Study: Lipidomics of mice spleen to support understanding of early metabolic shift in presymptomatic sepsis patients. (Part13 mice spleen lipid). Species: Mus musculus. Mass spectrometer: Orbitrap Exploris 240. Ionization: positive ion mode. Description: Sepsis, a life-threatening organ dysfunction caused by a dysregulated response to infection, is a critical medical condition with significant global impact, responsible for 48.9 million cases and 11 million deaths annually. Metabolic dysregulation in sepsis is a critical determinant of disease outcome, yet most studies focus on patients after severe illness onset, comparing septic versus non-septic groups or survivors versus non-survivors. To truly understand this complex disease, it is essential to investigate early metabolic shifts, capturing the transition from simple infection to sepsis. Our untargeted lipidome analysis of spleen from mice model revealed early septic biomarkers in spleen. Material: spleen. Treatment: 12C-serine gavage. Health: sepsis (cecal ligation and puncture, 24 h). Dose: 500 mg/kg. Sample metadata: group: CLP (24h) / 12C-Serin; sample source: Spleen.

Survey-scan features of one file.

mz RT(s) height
744.260 378 3.1e6
723.143 379 3.8e6
782.569 380 4.7e7
754.562 381 1.7e7
698.499 381 1.6e7
836.199 381 5.5e6
626.216 388 3.5e6
730.245 392 3.1e7
723.143 393 8.3e6
702.214 393 1.3e8
595.137 393 2.5e7
667.177 393 1.2e7
707.169 393 9.9e6
744.260 393 8.7e6
685.187 393 6.2e6
764.521 395 6.8e6
832.585 396 8.8e6
759.588 396 8.3e6
570.547 396 3.4e6
816.590 397 3.9e6
756.554 397 1.1e7
882.601 397 4.0e6
744.554 398 1.4e7
790.538 398 4.9e6
369.352 399 3.5e6
766.574 401 6.7e6
703.575 402 2.5e8
725.557 404 8.0e6
806.569 408 6.4e7
706.538 413 2.9e7
738.647 420 7.4e6
832.585 421 1.0e7
836.544 422 1.2e7
792.590 424 6.7e6
858.601 425 3.9e6
732.554 429 1.0e8
744.260 430 1.5e8
754.536 431 3.5e6
772.292 432 6.2e6
536.165 434 1.2e7
887.564 435 7.0e6
627.535 435 4.1e6
904.591 436 3.3e7
202.078 438 4.9e6
858.599 438 3.4e6
782.569 439 6.3e8
764.523 439 3.3e7
804.551 440 2.5e7
820.525 440 6.5e6
748.527 444 3.9e6
760.201 451 2.5e7
705.591 451 7.3e6
908.293 451 6.2e6
894.277 451 4.1e6
852.230 451 2.8e7
880.262 451 8.7e6
817.193 451 3.8e6
836.198 451 3.1e6
808.585 453 1.4e8
790.538 453 1.2e7
812.544 453 2.4e7
830.567 453 4.9e6
722.553 453 3.3e6
700.573 454 4.3e6
202.078 455 5.3e6
758.569 456 6.6e8
780.551 456 2.4e7
790.576 456 3.6e6
796.525 457 6.0e6
776.232 459 3.1e7
741.195 459 1.9e7
838.559 459 5.8e6
669.155 459 3.6e6
818.279 459 3.2e6
742.196 460 1.5e7
804.264 460 9.7e6
700.234 469 4.4e7
788.544 470 7.7e6
728.266 471 3.8e6
784.585 472 1.4e8
740.522 472 3.5e7
834.601 472 1.9e7
806.567 472 8.1e6
720.554 475 1.2e7
792.591 481 6.8e6
945.199 481 6.0e6
957.298 481 3.2e6
924.270 482 7.3e8
966.317 482 9.6e6
202.078 482 8.8e6
925.149 482 4.6e6
925.173 482 3.8e6
355.070 482 3.6e6
980.333 483 2.6e7
889.232 483 4.7e6
925.392 483 4.5e6
743.174 483 3.6e6
952.301 484 3.6e7
850.251 484 1.0e7
969.320 484 4.2e6
766.538 485 1.8e7
753.613 490 7.6e7
880.262 490 1.1e7
852.230 490 2.2e7
908.293 490 9.7e6
894.278 490 5.0e6
752.607 490 4.9e6
857.185 490 3.9e6
873.160 490 3.7e6
810.601 492 1.5e7
818.606 492 1.3e7
716.523 492 1.0e7
746.570 493 5.6e6
784.585 494 3.7e7
766.575 495 1.2e7
748.528 497 3.4e7
776.232 497 4.3e6
796.585 507 3.1e6
742.538 508 5.3e6
774.543 509 6.7e6
718.575 510 4.5e6
768.590 520 2.9e7
794.606 531 5.5e7
1104.171 537 3.2e6
724.528 539 5.8e7
820.621 539 4.0e6
810.601 539 2.5e7
731.606 541 1.5e7
834.600 543 2.7e7
744.590 543 1.9e7
750.543 548 3.1e7
772.525 548 7.8e6
734.569 548 6.8e8
756.551 548 3.2e7
1468.132 548 7.4e6
202.078 549 4.9e6
836.614 551 6.5e6
840.575 552 6.5e6
770.605 552 1.3e7
798.541 564 3.1e6
782.567 566 1.3e7
760.585 567 2.6e8
846.311 570 4.7e6
818.279 571 1.1e8
926.251 571 3.7e6
927.250 573 3.3e6
610.184 573 1.5e7
560.501 580 6.8e6
611.609 580 3.3e6
520.509 581 8.3e6
538.519 581 1.3e7
790.560 581 5.0e6
768.554 581 4.9e6
810.600 585 1.6e8
792.554 585 2.7e7
786.601 586 5.0e7
832.582 586 8.0e6
788.607 588 6.8e6
834.220 589 1.1e7
899.184 589 3.1e6
894.187 590 3.4e7
922.218 591 8.1e6
898.184 591 7.6e6
836.616 592 1.0e7
936.233 592 3.5e6
985.237 609 8.7e6
786.601 610 8.3e7
984.237 610 8.7e6
1012.268 610 5.0e6
718.538 610 4.1e6
812.616 612 6.0e6
1044.204 617 7.5e6
774.253 624 2.4e7
778.250 625 3.5e6
834.220 627 6.8e7
1026.320 627 2.1e7
862.251 627 1.2e7
817.193 627 5.5e6
718.574 627 3.6e6
1031.317 627 3.5e6
1054.351 629 1.3e7
1030.319 629 5.9e6
202.078 629 9.0e6
1040.333 629 5.9e6
998.289 630 4.5e8
768.554 630 8.0e7
1019.217 630 3.5e6
751.561 632 3.9e6
744.553 632 3.4e6
790.535 632 3.4e6
1398.989 633 2.2e7
1342.926 633 1.3e7
1347.882 633 3.6e6
736.543 634 2.3e8
663.454 634 9.6e7
680.480 634 6.8e7
701.410 634 1.3e7
764.574 634 1.1e7
706.496 634 6.2e6
1370.958 634 5.4e6
